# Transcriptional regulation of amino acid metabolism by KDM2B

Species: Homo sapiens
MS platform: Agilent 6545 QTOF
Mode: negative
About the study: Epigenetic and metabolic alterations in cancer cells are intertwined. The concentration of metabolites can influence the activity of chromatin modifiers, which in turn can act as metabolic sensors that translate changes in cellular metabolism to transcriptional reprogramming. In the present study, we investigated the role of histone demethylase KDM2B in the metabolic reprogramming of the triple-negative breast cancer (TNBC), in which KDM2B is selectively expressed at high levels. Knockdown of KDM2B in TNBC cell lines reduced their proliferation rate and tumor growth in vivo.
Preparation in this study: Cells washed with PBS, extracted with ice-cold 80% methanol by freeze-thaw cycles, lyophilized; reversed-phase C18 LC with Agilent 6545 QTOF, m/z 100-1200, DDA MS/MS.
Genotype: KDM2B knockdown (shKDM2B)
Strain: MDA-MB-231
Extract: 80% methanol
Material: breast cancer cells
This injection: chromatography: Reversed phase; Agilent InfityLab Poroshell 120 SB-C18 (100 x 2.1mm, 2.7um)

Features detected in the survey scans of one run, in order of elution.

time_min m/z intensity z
14.38 287.013 3.9e4 -
14.38 641.026 3.8e4 -
14.39 625.053 5.9e4 -
14.39 161.044 5.4e4 -
14.40 577.031 7.7e4 -
14.40 333.080 5.0e4 -
14.40 645.018 3.9e4 -
14.40 647.056 6.7e4 -
14.40 635.014 4.4e4 -
14.40 293.069 4.2e4 -
14.41 283.191 6.5e4 -
14.41 357.229 5.9e4 -
14.43 289.073 6.8e4 -
14.43 301.122 4.5e4 -
14.44 453.287 2.5e5 1
14.44 390.240 9.2e4 -
14.45 291.160 6.3e4 -
14.45 331.249 4.0e4 -
14.46 285.207 1.3e5 1
14.46 447.135 1.1e5 1
14.46 102.955 9.2e4 -
14.47 229.181 7.6e4 -
14.47 241.145 7.0e4 -
14.47 311.223 5.9e4 -
14.47 348.992 5.5e4 -
14.48 449.005 7.5e4 -
14.49 327.164 1.3e5 1
14.49 627.049 4.8e4 -
14.49 649.033 4.2e4 -
14.49 677.046 3.7e4 -
14.50 475.001 7.0e4 -
14.50 545.024 6.9e4 -
14.50 384.992 4.9e4 -
14.50 213.149 4.2e4 -
14.51 103.023 8.5e4 -
14.51 397.011 4.4e4 -
14.52 599.015 8.4e4 -
14.52 351.182 7.1e4 1
14.52 430.994 7.0e4 -
14.52 643.042 7.0e4 -
14.52 617.026 6.1e4 -
14.52 293.140 5.6e4 -
14.53 615.048 1.0e5 -
14.53 464.999 7.8e4 -
14.53 481.011 7.5e4 -
14.53 661.033 7.2e4 1
14.53 621.038 4.4e4 -
14.54 289.087 2.0e5 -
14.54 535.002 8.7e4 1
14.54 573.000 7.9e4 -
14.54 477.018 7.4e4 1
14.54 329.197 7.1e4 1
14.54 353.005 5.1e4 -
14.54 657.060 4.5e4 -
14.55 407.078 1.6e5 1
14.55 543.047 7.0e4 -
14.55 693.039 6.2e4 -
14.56 465.018 8.3e4 -
14.56 539.033 6.7e4 -
14.56 679.021 6.1e4 -
14.56 160.976 5.3e4 -
14.56 627.026 4.7e4 -
14.56 238.072 4.5e4 -
14.57 629.026 9.3e4 -
14.57 451.038 8.0e4 -
14.57 575.015 6.5e4 -
14.57 229.144 5.5e4 -
14.57 645.039 5.4e4 -
14.57 371.054 5.3e4 -
14.57 591.028 5.3e4 -
14.57 639.028 4.4e4 -
14.58 455.097 2.8e5 1
14.58 417.060 2.1e5 1
14.58 454.100 1.3e5 -
14.58 411.090 1.2e5 1
14.58 595.042 6.9e4 -
14.58 613.032 6.8e4 1
14.58 333.081 5.5e4 -
14.58 394.296 4.2e4 -
14.58 377.004 4.0e4 -
14.59 301.202 1.3e5 1
14.60 179.014 1.8e5 -
14.60 567.008 9.9e4 -
14.60 581.024 9.1e4 -
14.60 255.196 6.2e4 -
14.60 631.022 5.6e4 -
14.60 269.006 3.6e4 -
14.61 619.022 1.3e5 -
14.61 633.037 1.1e5 -
14.61 543.027 7.3e4 -
14.61 577.013 6.9e4 -
14.61 539.015 6.3e4 -
14.61 607.021 5.9e4 -
14.61 623.035 4.6e4 -
14.61 725.045 4.1e4 -
14.62 437.004 9.2e4 -
14.62 507.007 7.5e4 -
14.62 315.182 6.1e4 1
14.62 459.009 5.6e4 -
14.63 464.303 1.3e5 1
14.64 529.011 1.0e5 -
14.64 641.026 4.7e4 -
14.64 667.022 4.0e4 -
14.64 681.017 3.9e4 -
14.64 282.981 5.8e4 -
14.64 384.992 4.6e4 -
14.66 571.022 5.2e4 -
14.66 403.556 3.8e4 -
14.67 455.015 1.1e5 -
14.67 509.024 6.0e4 -
14.67 439.119 5.4e4 -
14.68 665.044 7.8e4 -
14.68 396.991 4.4e4 -
14.68 267.010 4.0e4 -
14.69 605.004 9.8e4 -
14.69 430.994 6.0e4 -
14.69 162.981 5.5e4 -
14.69 609.019 5.4e4 -
14.69 593.025 5.4e4 -
14.69 703.043 4.3e4 -
14.70 502.995 7.9e4 -
14.70 443.014 5.3e4 -
14.70 371.015 5.2e4 -
14.70 603.047 4.4e4 -
14.71 423.240 6.9e4 1
14.71 647.055 6.0e4 -
14.72 341.179 1.7e5 -
14.72 313.239 1.2e5 1
14.72 651.029 9.8e4 -
14.72 540.992 7.1e4 -
14.72 397.109 5.3e4 1
14.72 353.136 5.0e4 -
14.72 287.223 1.1e5 -
14.72 509.005 6.7e4 -
14.73 465.018 7.1e4 -
14.73 539.015 6.3e4 -
14.73 667.022 3.7e4 -
14.76 327.164 3.6e5 1
14.76 163.039 6.1e4 -
14.77 593.045 6.2e4 -
14.77 647.014 6.1e4 1
14.78 711.028 6.0e4 -
14.78 675.049 5.6e4 -
14.78 335.073 4.8e4 -
14.78 384.992 4.0e4 -
14.78 659.055 3.7e4 -
14.79 283.192 1.3e5 -
14.79 543.008 5.5e4 -
14.79 458.991 4.9e4 -
14.80 329.197 5.8e4 -
14.80 394.995 4.0e4 -
14.81 488.999 5.7e4 -
14.83 357.228 2.2e5 1
14.83 287.122 2.1e5 -
14.83 489.017 6.0e4 1
14.83 623.034 4.4e4 -
14.83 707.054 3.7e4 -
14.84 683.033 7.7e4 -
14.84 697.050 7.1e4 -
14.84 647.055 7.0e4 -
14.84 475.001 6.4e4 -
14.84 471.008 6.3e4 -
14.84 201.149 5.0e4 -
14.84 681.039 4.2e4 -
14.86 285.207 1.0e5 1
14.86 637.012 8.9e4 -
14.86 467.280 6.2e4 -
14.86 385.011 4.0e4 -
14.86 479.015 5.6e4 -
14.86 627.049 4.3e4 -
14.87 351.009 6.4e4 -
14.87 476.998 4.8e4 -
14.87 343.213 4.4e4 1
14.87 160.975 4.3e4 -
14.91 378.982 3.9e4 -
14.92 451.038 5.0e4 -
14.92 689.025 3.8e4 -
14.93 561.017 6.5e4 -
14.93 502.995 6.3e4 -
14.93 695.035 4.4e4 -
14.94 393.098 1.1e5 1
14.94 249.153 5.7e4 -
14.94 415.021 4.7e4 -
14.94 395.013 3.6e4 -
14.97 333.078 1.1e5 -
14.97 715.040 6.8e4 -
14.98 467.015 6.3e4 -
14.98 377.257 5.7e4 -
14.98 677.046 4.5e4 -
14.98 743.036 4.3e4 -
14.98 239.067 3.9e4 -
14.98 511.002 6.8e4 -
14.98 535.002 6.7e4 -
14.98 543.008 6.3e4 -
14.98 663.030 5.0e4 -
14.98 557.006 4.8e4 -
14.98 419.032 4.7e4 -
14.98 335.073 4.4e4 -
14.98 719.013 4.2e4 -
14.99 669.016 7.3e4 1
